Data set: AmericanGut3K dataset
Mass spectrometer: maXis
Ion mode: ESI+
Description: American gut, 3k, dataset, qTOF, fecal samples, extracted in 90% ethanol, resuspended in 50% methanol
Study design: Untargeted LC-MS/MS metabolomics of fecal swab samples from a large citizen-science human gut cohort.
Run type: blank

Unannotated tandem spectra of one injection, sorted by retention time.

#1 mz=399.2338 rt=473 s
101.1001	27
143.0089	7
197.0240	4
199.0720	59
214.0653	4
243.0936	5
279.1198	5
283.2592	7
299.1619	100
300.1692	16
311.3044	6
362.1697	4
378.7627	5
397.3072	6

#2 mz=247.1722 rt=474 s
124.0870	100
125.0861	7
148.0852	4
165.1143	4
212.1455	10
221.1509	13
247.1686	10

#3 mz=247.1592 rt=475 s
124.0866	100
125.0923	8
182.1156	4
189.1182	4
203.1400	7
212.1428	20
213.1448	8
221.1509	32
222.1494	8

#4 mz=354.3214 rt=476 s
77.0048	6
95.0165	8
99.0618	5
113.0793	6
117.0741	6
131.0896	9
295.2836	8
313.2891	24
331.3016	100
332.3059	27
349.3104	12
350.3158	5
354.3174	56

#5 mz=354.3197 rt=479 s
77.0045	8
95.0147	6
117.0733	11
131.0857	6
135.0823	5
145.1018	5
147.0809	8
313.2917	29
314.2945	6
331.3019	100
332.3052	22
333.2983	9
349.3255	5
354.3155	47

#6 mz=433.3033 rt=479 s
87.0425	9
129.0555	7
178.9988	8
180.9828	11
194.9995	18
196.9817	16
197.0102	29
198.0083	11
198.9888	18
214.0068	10
214.9854	19
216.9869	8
230.9973	7
281.1189	9
321.1451	8
351.1747	9
431.3846	12
433.2991	100

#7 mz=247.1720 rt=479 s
124.0867	100
125.0925	4
148.0888	8
206.1418	10
212.1372	6
221.1195	5
221.1512	21

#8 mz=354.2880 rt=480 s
75.0253	26
77.0055	21
85.0477	7
93.0360	9
95.0171	14
96.0173	7
99.0628	15
117.0721	28
127.0894	6
131.0866	18
145.1056	8
147.0839	6
149.1012	13
313.2926	32
331.3025	100
332.3017	25
333.3082	10
349.3150	10

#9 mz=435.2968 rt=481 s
179.0023	25
194.9928	12
197.0105	92
198.9941	28
210.9889	16
213.0085	29
214.9860	46
228.9995	62
247.0121	26
265.0753	12
281.1118	20
283.0778	22
284.1564	13
297.1031	19
311.2933	14
421.3683	12
433.2976	100
435.2968	14

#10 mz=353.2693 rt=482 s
75.0258	41
77.0061	37
95.0153	20
97.0991	12
99.0620	10
108.0559	14
113.0781	38
117.0736	39
129.0752	11
131.0886	28
145.1105	13
147.0846	24
149.0982	17
257.2279	10
313.2938	41
331.3040	100
332.3062	34
349.3124	32

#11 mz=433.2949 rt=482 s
147.1126	33
164.9859	28
171.0145	71
180.9795	37
194.9943	47
197.0080	100
213.0077	91
214.0092	33
214.9854	89
215.9820	28
229.0017	59
231.0140	27
247.0078	36
267.0866	35
268.0941	30
283.1016	40
415.2120	31
431.3638	36

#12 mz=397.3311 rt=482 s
89.0589	5
90.0924	6
97.0311	7
101.0944	27
131.9508	6
143.0093	7
147.1146	6
194.9458	6
199.0720	100
293.1153	5
299.1621	80
300.1660	16
303.1649	5
353.2785	6
354.2964	8
379.3055	5
395.3402	9
397.3333	36

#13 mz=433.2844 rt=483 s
119.0860	82
164.9830	56
171.0203	38
178.9984	65
194.9955	72
197.0083	45
198.0106	44
198.9948	83
213.0058	100
214.0106	71
214.9770	61
221.0579	43
229.0021	99
247.0150	65
321.1455	40
415.2043	38
431.2650	53
431.3247	45

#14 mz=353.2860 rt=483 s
75.0244	11
77.0057	19
79.0213	5
93.0385	5
95.0162	8
111.0617	6
117.0739	13
129.0813	5
131.0880	14
147.0821	11
165.0915	5
295.2769	5
313.2883	22
314.2905	6
329.2893	5
331.3021	100
332.3019	14
349.3098	18

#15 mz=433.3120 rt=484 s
119.0799	22
146.9821	26
196.9764	48
197.0113	100
198.9928	33
210.9922	42
213.0069	78
215.0008	28
229.0009	60
247.0148	47
267.0944	22
301.0780	22
311.2874	46
321.1444	61
415.2113	28
415.2575	22
431.2572	39
431.3441	22

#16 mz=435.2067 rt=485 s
98.9835	19
146.9807	13
164.9854	13
180.9804	13
194.9944	21
196.9715	12
197.0111	38
198.9920	44
213.0073	42
214.9874	22
229.0027	13
232.9966	12
247.0161	12
267.0916	19
281.1019	14
321.1447	39
433.2991	100
435.2125	43

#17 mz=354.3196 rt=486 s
77.0050	11
95.0173	6
117.0725	6
131.0897	11
147.0854	8
149.0968	4
313.2911	22
314.2968	5
331.3022	100
332.3065	19
333.2962	8
349.3114	10
354.3196	54

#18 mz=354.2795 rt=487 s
75.0250	4
95.0144	4
117.0728	10
131.0875	8
145.1032	6
147.0816	7
313.2937	26
314.2939	9
331.3019	100
332.3026	15
349.3143	11
350.3200	6

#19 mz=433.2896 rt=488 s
178.9982	42
180.9799	31
194.9946	50
196.0017	37
196.9855	35
197.0094	74
198.0064	30
198.9887	41
199.0090	33
213.0053	80
214.9840	51
229.0001	100
230.0019	55
248.0075	35
281.1152	32
415.2088	36
431.3457	30
431.3838	33

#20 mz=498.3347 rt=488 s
88.0441	35
117.0875	33
138.1005	31
145.0849	53
147.1164	49
157.0105	31
174.1526	57
177.1089	33
314.2751	39
347.3949	37
363.8321	39
435.2309	43
454.9866	33
479.3608	36
483.3570	49
495.5630	32
496.8179	48
498.3406	100

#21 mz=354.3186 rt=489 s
75.0256	11
77.0054	16
93.0357	16
95.0167	20
99.0618	9
111.0630	7
117.0741	22
121.0687	9
131.0887	25
145.1055	13
293.2681	7
295.2840	11
313.2941	22
331.2524	8
331.3038	100
332.3078	24
349.3044	9
354.3211	91

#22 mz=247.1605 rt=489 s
124.0867	100
125.0881	15
149.0919	5
189.1124	20
194.1301	5
203.1376	6
206.1392	8
212.1425	6
221.1494	7

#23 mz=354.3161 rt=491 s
75.0259	8
77.0060	9
95.0166	10
99.0604	4
107.0520	5
113.0794	5
117.0729	16
131.0890	7
147.0851	9
313.2936	17
314.2872	6
331.2580	6
331.3029	100
332.3073	16
333.3130	7
349.3096	10
354.3175	62

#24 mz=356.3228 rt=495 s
75.0250	15
77.0061	23
90.0453	4
95.0168	12
99.0620	6
103.0744	5
117.0734	14
125.1271	8
131.0884	4
135.0849	6
147.0881	5
313.2926	32
331.3015	100
332.3069	55
333.3110	13
349.3129	13
354.3213	36
356.3202	7

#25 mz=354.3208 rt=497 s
75.0272	12
77.0051	18
79.0207	7
93.0362	9
95.0165	19
99.0620	6
113.0768	5
117.0728	24
131.0863	12
147.0863	8
149.1013	5
295.2828	5
313.2929	24
314.2945	11
331.3040	100
332.3046	21
333.3014	7
354.3192	63

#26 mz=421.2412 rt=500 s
89.0623	11
146.9817	100
164.1035	15
193.1119	8
195.1236	8
203.0415	16
221.0575	16
221.2020	8
222.0558	13
223.1096	10
247.8958	9
284.8169	10
321.1427	70
322.1405	15
341.2866	11
346.2110	9
419.1053	15
419.2689	22

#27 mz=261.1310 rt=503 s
116.0693	7
137.1337	8
175.0696	7
208.1526	17
210.8508	13
226.1468	8
231.0247	5
231.8923	8
235.1650	10
241.8508	11
242.8677	8
245.0554	7
249.9114	10
261.1334	100

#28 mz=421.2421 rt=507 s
80.9470	19
83.0868	22
87.0441	29
99.1151	25
127.1503	23
133.0879	19
146.9820	69
184.0656	20
221.0554	77
223.1128	29
256.2658	28
321.1429	100
322.1334	21
337.1830	25
361.2785	23
379.1052	24
379.3008	21
419.2290	57

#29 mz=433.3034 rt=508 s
98.9835	5
164.9870	7
167.0739	5
179.0042	8
182.9954	9
195.0001	12
197.0107	16
198.9916	11
210.9913	8
213.0054	17
214.9848	12
229.0051	18
247.0098	11
267.0912	6
281.1034	5
283.0902	5
351.1941	6
433.3025	100

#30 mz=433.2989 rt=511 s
146.9843	14
178.9608	10
179.0001	13
180.9770	17
183.0000	12
194.9946	13
196.9771	11
197.0096	24
198.9875	20
210.9934	14
213.0009	29
214.0068	14
214.9919	12
217.0020	8
229.0002	30
247.0138	9
267.0910	10
433.2999	100

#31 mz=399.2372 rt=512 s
83.0864	6
84.0890	7
101.0971	51
107.0813	4
116.9627	5
143.0107	10
199.0738	64
243.1001	7
299.0729	4
299.1622	100
299.2509	5
300.1638	15
355.2270	5

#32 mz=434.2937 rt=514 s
119.0823	18
180.9863	18
182.9954	20
194.9934	50
195.9963	44
197.0132	100
198.9912	49
213.0091	65
214.0023	29
214.9861	64
215.0176	20
229.0034	64
229.9980	28
232.9995	25
247.0139	28
267.0907	34
281.1094	23
321.1370	20

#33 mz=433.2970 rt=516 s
179.0005	10
180.9850	6
182.9933	5
194.9958	9
195.9989	4
197.0114	10
198.9939	11
210.9901	8
213.0065	19
217.0023	9
229.0000	9
231.0176	4
247.0099	7
267.0884	10
282.1092	4
283.0885	6
321.1457	5
433.2991	100

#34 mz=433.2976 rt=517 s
98.9835	6
178.9996	8
180.9872	5
182.9919	3
194.9969	5
197.0110	15
198.9907	4
210.9921	5
213.0066	15
214.9859	11
229.0016	17
230.0027	6
230.9977	4
232.9942	4
247.0121	6
267.0857	5
351.1812	4
433.2986	100

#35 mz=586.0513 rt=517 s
117.0904	19
213.0993	14
241.0535	14
264.1721	12
265.8987	12
287.9465	12
301.1391	12
331.9616	12
353.2701	12
413.9742	12
455.9918	13
475.9971	19
533.2675	11
558.0156	80
582.8697	14
583.3751	13
583.4488	11
586.0469	100

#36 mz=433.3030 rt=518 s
98.9864	10
164.9844	16
178.9981	9
180.9775	10
194.9959	14
195.9972	12
196.9758	16
197.0116	25
198.9895	11
213.0051	25
214.9856	24
217.0040	11
229.0018	42
230.0041	8
232.9966	27
267.0921	8
281.1157	18
433.2975	100

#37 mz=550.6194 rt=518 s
87.0467	11
89.0602	12
90.9779	4
150.1303	4
188.9617	6
203.1341	11
211.2038	5
233.1723	5
248.9677	5
268.2375	7
296.2531	9
298.3511	15
420.7513	5
546.9828	5
547.3618	5
548.0491	8
548.6280	6
550.6274	100

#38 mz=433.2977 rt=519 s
98.9884	6
164.9852	8
167.0687	7
194.9910	9
197.0093	28
198.9906	30
210.9899	8
213.0044	40
214.9875	14
215.0204	6
229.0004	17
231.0058	9
232.9960	6
247.0113	10
248.0112	7
267.0922	10
281.1021	11
433.2967	100

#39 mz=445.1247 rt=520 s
133.0843	5
140.0696	7
199.0707	10
223.0645	15
231.1184	5
239.1977	5
273.0558	6
299.1600	24
324.8161	5
399.2502	100
400.2510	17
427.3670	5
429.0981	14
432.2465	5
442.2958	7
443.2142	8
443.2792	11
443.3284	50

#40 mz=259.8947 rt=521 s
142.1445	45
162.0993	38
166.1048	53
166.1579	100
179.0583	40
180.0610	98
192.9090	62
200.0812	40
208.8887	60
216.9802	49
217.1579	51
226.1419	51
231.8968	40
235.1674	56
236.1674	53
237.8687	55
238.8819	53
249.9070	55

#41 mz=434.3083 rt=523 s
98.9806	23
179.0046	37
183.0011	19
194.9938	62
195.9951	19
197.0100	100
198.0095	33
198.9967	56
213.0089	60
214.9892	57
215.9848	21
217.0011	29
229.0012	88
229.9964	23
247.0112	32
267.0960	19
268.0912	20
281.1017	43

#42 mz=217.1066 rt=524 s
132.0665	6
186.1265	5
203.8708	5
206.1055	10
212.9310	6
217.1033	100

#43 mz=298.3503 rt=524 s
95.0853	10
137.0949	6
183.0975	6
186.2245	9
199.0709	23
217.8670	6
234.9140	8
251.8613	8
254.2482	6
265.9072	5
279.2402	5
281.0121	5
281.3073	6
284.1914	8
298.3484	100

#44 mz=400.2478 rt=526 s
83.0860	5
98.9839	5
101.0963	34
143.0072	6
199.0723	92
200.0741	5
225.0833	6
283.2666	7
299.1616	100
300.1617	27
301.1677	7
400.2531	23

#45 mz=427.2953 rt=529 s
139.1484	58
148.9277	50
167.0706	67
173.0531	92
183.0568	50
257.0293	78
285.2719	56
311.2932	94
361.7986	58
365.3360	56
381.3303	81
384.7252	53
385.7364	100
388.8438	83
413.2371	58
424.4437	53
425.2360	50
425.2806	56

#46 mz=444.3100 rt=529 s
83.0898	5
101.0919	6
117.0975	5
145.1221	7
189.0418	5
199.0712	13
221.0402	5
245.2159	4
276.1788	6
299.1638	15
317.8550	6
341.1875	8
344.2711	5
399.2046	8
399.2513	100
400.2507	28
401.2560	8
429.0792	6

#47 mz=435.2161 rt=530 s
98.9859	15
146.9838	16
179.0007	16
196.9775	11
197.0122	57
198.9917	17
213.0114	34
214.9825	10
216.9981	13
229.0026	26
229.9997	18
231.0036	9
232.9961	13
247.0132	14
267.0911	17
283.0891	9
433.3001	100
435.2156	11

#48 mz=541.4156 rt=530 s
89.0602	73
105.0385	38
137.0557	40
175.9813	40
183.2165	37
198.8622	53
199.1344	42
274.2725	100
283.2856	78
284.3022	37
311.2989	38
312.3273	38
337.9266	45
383.7010	38
397.1745	49
403.0154	59
500.1738	42
539.5572	44

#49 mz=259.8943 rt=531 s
85.1013	20
217.1553	20
229.1246	29
232.1918	18
232.9690	16
235.1612	73
239.0818	26
258.0840	21
258.2794	100
259.8966	49

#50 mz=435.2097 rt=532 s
98.9845	33
183.0058	11
194.9957	33
196.9736	15
197.0096	36
198.0118	16
210.9897	21
213.0065	43
214.9868	13
229.0012	17
230.0079	12
233.0062	13
247.0147	23
268.0902	16
269.0883	14
321.1429	11
433.3012	100
433.3587	15

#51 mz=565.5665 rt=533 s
82.9978	11
107.0890	10
117.0892	12
233.1749	18
281.3003	18
282.2794	100
283.1753	10
283.2843	35
286.1108	10
299.3042	17
310.3020	49
311.3137	36
327.3363	15
417.1005	12
562.3271	18
563.1747	10
563.3761	16
565.5716	54

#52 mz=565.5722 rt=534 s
101.0982	13
117.0930	23
147.1063	7
175.1327	11
215.1475	8
273.1858	10
274.0157	8
281.2979	14
282.2788	52
283.2822	18
309.3257	26
310.3132	62
311.3109	15
327.3350	24
562.3222	14
562.4021	9
563.3691	21
565.5659	100

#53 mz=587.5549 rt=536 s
87.0525	8
109.0758	10
137.0566	7
173.1206	9
208.9120	8
285.8164	10
329.9601	7
332.9379	7
352.2919	8
422.2357	11
494.0102	8
557.9491	9
558.0176	57
559.0099	9
585.3992	14
585.4910	8
586.0411	100
587.5530	81

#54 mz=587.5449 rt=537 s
87.0427	9
115.0790	9
138.0704	7
227.9246	6
244.1589	6
244.9259	6
248.9824	6
254.9338	6
274.9294	7
281.2982	6
296.1607	6
371.2162	6
412.1667	8
421.2362	14
496.0285	6
558.0181	41
585.4054	7
587.5485	100

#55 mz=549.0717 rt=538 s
101.0973	41
117.0887	32
119.1036	46
162.0565	53
175.1322	92
205.1441	35
211.0834	32
226.9483	38
260.0645	32
282.2772	76
289.9505	41
296.3290	42
298.3088	47
298.3521	100
340.7885	32
458.2928	40
468.0369	42
547.3689	37

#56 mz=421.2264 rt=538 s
85.1030	1
89.0611	1
146.9814	10
203.0433	1
213.1172	1
221.0528	3
222.0584	2
244.0732	1
257.1400	1
321.0998	1
321.1434	13
322.1406	1
323.1546	1
333.1778	1
343.2554	1
385.0263	1
419.2668	1
421.2317	100

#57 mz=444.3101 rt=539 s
107.9657	6
145.0842	7
165.0528	7
199.0711	7
200.1373	6
211.1991	7
221.1507	7
243.0899	6
254.1406	7
263.0548	7
299.0761	9
299.1616	18
343.1986	6
399.1783	10
399.2514	100
400.2486	18
402.6631	8
426.3826	8

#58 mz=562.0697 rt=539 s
117.0905	7
281.2927	14
282.2798	100
283.2820	6
299.3040	18
309.3268	19
310.3106	76
311.3130	14
327.3364	12
559.3866	15
559.5086	5
560.3832	5

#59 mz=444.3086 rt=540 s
89.0597	5
101.0927	5
117.0901	6
175.1447	7
199.0730	37
203.1901	5
209.9391	5
243.0977	8
283.1672	5
284.2530	5
299.1640	29
307.2576	5
339.1546	5
382.3405	7
397.2196	5
399.1443	6
399.2475	100
400.2474	12

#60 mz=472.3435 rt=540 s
90.0598	49
91.0514	69
117.0853	55
121.0178	100
133.0823	67
144.0619	65
155.0251	73
304.9654	49
353.2208	67
427.2640	51
435.2701	51
435.4100	55
458.9456	71
469.3126	59
469.3576	61
470.3249	82
470.3951	55
470.8026	57

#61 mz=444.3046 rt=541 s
90.9738	7
107.0864	11
117.0686	8
143.0072	7
160.1050	7
181.9448	6
199.0778	11
245.1083	6
299.1555	7
300.1642	13
323.2527	8
330.2443	8
355.1920	7
359.0249	8
362.8954	10
399.2502	100
400.2529	24
419.2127	8

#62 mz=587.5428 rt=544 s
117.0962	4
123.1192	2
171.7885	3
175.1310	2
186.1196	3
233.1718	2
246.9187	2
267.1772	2
273.1882	3
313.1371	2
421.2378	4
455.9822	2
537.3196	2
558.0218	13
558.1092	2
567.4598	3
585.2371	3
587.5496	100

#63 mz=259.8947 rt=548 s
81.0703	15
138.0717	31
138.1031	21
141.9560	18
150.0128	13
161.0956	24
190.8736	23
194.9169	19
198.1584	17
203.0560	19
216.9824	17
217.8721	19
219.0585	37
226.8833	25
241.8812	27
250.9135	23
254.8882	19
258.2771	100

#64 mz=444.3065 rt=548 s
90.0646	6
101.0947	10
143.0104	6
190.8030	6
199.0711	11
200.0782	5
255.9532	5
299.1610	31
321.1411	7
324.9030	6
341.1892	5
341.2740	5
353.9314	5
399.2488	100
400.2534	21
401.2582	13
429.1891	9
441.3216	5

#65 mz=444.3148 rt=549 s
101.0986	8
124.9978	4
155.0265	5
199.0825	10
245.1521	5
259.9056	5
283.0484	5
289.1579	6
299.1609	35
300.1742	4
328.2035	5
337.1579	5
341.1974	4
399.2527	100
399.3308	5
400.2556	29
400.9340	4
401.2503	6

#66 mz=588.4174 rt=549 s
87.0449	59
117.0913	80
186.1251	100
189.1114	38
233.1788	62
234.1842	45
248.1762	62
252.1569	38
310.3100	61
413.9725	56
421.2426	53
423.1780	40
447.2966	36
532.2476	49
558.0251	44
563.3585	45
585.3209	38
586.0440	53

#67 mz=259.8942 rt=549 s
149.0205	26
171.1490	24
179.9200	20
180.9551	23
208.8801	18
209.8836	19
220.1718	35
236.8818	18
240.2682	33
242.8872	28
258.1423	68
258.2777	61
259.8936	100

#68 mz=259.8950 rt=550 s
76.0486	25
136.8480	23
186.0896	18
191.8957	21
214.9064	36
218.8830	32
242.1726	25
249.1583	33
254.8898	35
258.2380	36
258.2716	71
259.8928	100

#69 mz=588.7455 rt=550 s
81.0317	50
81.0699	31
87.0425	41
117.0905	100
150.9045	33
165.0173	32
175.1297	57
233.1642	32
303.2183	31
311.2506	37
312.6906	32
318.1443	40
419.1196	41
421.2338	50
558.0167	61
586.0573	80
586.3909	33
587.0663	34

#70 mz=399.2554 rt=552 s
83.0851	7
101.0950	27
102.0997	8
143.0095	9
199.0727	80
299.1624	100
300.1650	13
399.2510	86

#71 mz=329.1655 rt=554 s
162.9057	35
163.0970	54
174.9895	56
250.9885	48
257.1401	50
272.1775	40
276.0680	42
277.8487	42
283.1518	77
283.1823	40
285.1442	35
312.1676	38
312.3189	42
327.2138	100
327.3775	48

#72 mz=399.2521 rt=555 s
98.9843	5
101.0975	32
143.0126	8
199.0729	62
243.0925	7
299.1623	100
300.1646	5
311.2978	6
353.2329	6
397.2978	6
399.2538	70

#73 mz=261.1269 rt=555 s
138.1017	69
233.9160	51
243.8791	56
246.0459	100

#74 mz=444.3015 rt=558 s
98.9859	19
166.0867	6
169.1037	6
177.0912	7
225.0883	6
299.1604	40
300.1649	7
300.8893	6
353.9580	8
378.3347	6
399.1649	8
399.2502	100
400.2506	15
401.2552	7
423.3563	6
435.8882	8
442.3095	7
444.3068	9
